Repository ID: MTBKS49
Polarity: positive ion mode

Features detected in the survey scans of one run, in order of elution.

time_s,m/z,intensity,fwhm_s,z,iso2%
1064,529.397,3.2e1,6,-,-
1066,789.620,4.7e1,8,-,-
1067,684.204,4.4e1,3,-,-
1069,395.732,1.2e2,3,-,-
1069,482.823,9.9e1,3,-,-
1069,797.516,9.3e1,2,-,-
1069,112.518,8.5e1,5,-,-
1069,896.477,8.0e1,3,-,-
1069,595.463,6.9e1,2,-,-
1069,487.755,6.2e1,3,-,-
1069,265.889,1.3e2,2,-,-
1069,185.987,1.2e2,3,-,-
1069,119.961,1.0e2,4,-,-
1069,553.706,7.6e1,3,-,-
1069,102.507,7.6e1,5,-,-
1069,486.738,7.3e1,3,-,-
1069,546.704,7.2e1,3,-,-
1069,161.970,5.4e1,4,-,-
1070,313.900,1.2e2,6,-,-
1070,273.892,1.2e2,3,-,-
1070,248.864,9.8e1,5,-,-
1070,135.973,9.6e1,4,-,-
1070,275.890,9.1e1,3,-,-
1070,500.238,8.2e1,4,-,-
1070,493.734,1.1e2,5,-,-
1070,153.960,9.9e1,8,-,-
1071,105.957,7.4e1,4,-,-
1071,243.885,6.3e1,6,-,-
1071,285.905,5.0e1,4,-,-
1071,110.976,7.7e1,8,-,-
1071,109.968,7.5e1,8,-,-
1071,108.019,3.4e1,3,-,-
1071,152.973,3.3e1,6,-,-
1072,126.968,9.8e1,13,-,-
1072,165.983,3.9e1,8,-,-
1072,149.989,7.7e1,8,-,-
1072,225.889,3.5e1,3,-,-
1072,239.897,3.3e1,5,-,-
1073,155.969,9.1e1,8,-,-
1073,341.891,5.5e1,4,-,-
1073,1029.469,4.5e1,2,-,-
1073,300.887,9.3e1,4,-,-
1073,137.924,5.0e1,3,-,-
1074,201.977,7.0e1,3,-,-
1074,279.854,5.0e1,4,-,-
1074,142.994,5.7e1,7,-,-
1074,296.861,5.0e1,4,-,-
1075,110.017,1.1e2,14,-,-
1075,158.002,5.8e1,9,-,-
1075,149.023,3.3e1,17,-,-
1075,241.883,6.0e1,11,-,-
1076,147.934,8.7e1,24,-,-
1076,248.858,7.4e1,6,-,-
1076,245.856,4.2e1,3,-,-
1077,263.870,6.8e1,3,-,-
1077,253.850,4.5e1,5,-,-
1077,289.884,6.5e1,16,-,-
1077,122.965,4.5e1,11,-,-
1078,112.959,1.2e2,14,-,-
1078,140.997,7.7e1,7,-,-
1078,278.882,4.6e1,2,-,-
1078,366.793,3.8e1,5,-,-
1078,455.727,3.3e1,3,-,-
1079,131.973,6.0e1,19,-,-
1079,303.878,5.1e1,5,-,-
1079,318.788,4.2e1,3,-,-
1080,476.681,3.7e1,3,-,-
1080,363.782,9.5e1,9,-,-
1080,126.966,5.7e1,6,-,-
1080,294.866,5.2e1,9,-,-
1080,116.967,4.1e1,3,-,-
1081,154.994,5.7e1,3,-,-
1081,157.998,4.0e1,4,-,-
1081,264.872,3.4e1,4,-,-
1081,509.686,3.3e1,6,-,-
1081,306.878,4.9e1,7,-,-
1081,480.685,4.0e1,5,-,-
1082,401.751,4.6e1,2,-,-
1082,399.752,4.5e1,6,-,-
1082,499.677,3.6e1,4,-,-
1082,403.758,5.6e1,4,-,-
1082,407.758,5.0e1,4,-,-
1082,481.702,4.7e1,5,-,-
1083,300.875,1.2e2,7,-,-
1083,408.779,8.0e1,9,-,-
1083,304.885,7.9e1,5,-,-
1083,480.695,4.8e1,5,-,-
1083,112.016,5.3e1,4,-,-
1083,482.697,4.9e1,3,-,-
1083,474.680,4.3e1,8,-,-
1083,379.836,3.4e1,4,-,-
1084,172.955,5.5e1,6,-,-
1084,285.886,5.2e1,5,-,-
1084,442.758,4.9e1,6,-,-
1084,154.999,4.6e1,5,-,-
1084,477.687,4.5e1,4,-,-
1084,158.001,4.0e1,5,-,-
1084,256.851,1.3e2,7,-,-
1084,296.870,4.4e1,4,-,-
1084,544.655,3.6e1,6,-,-
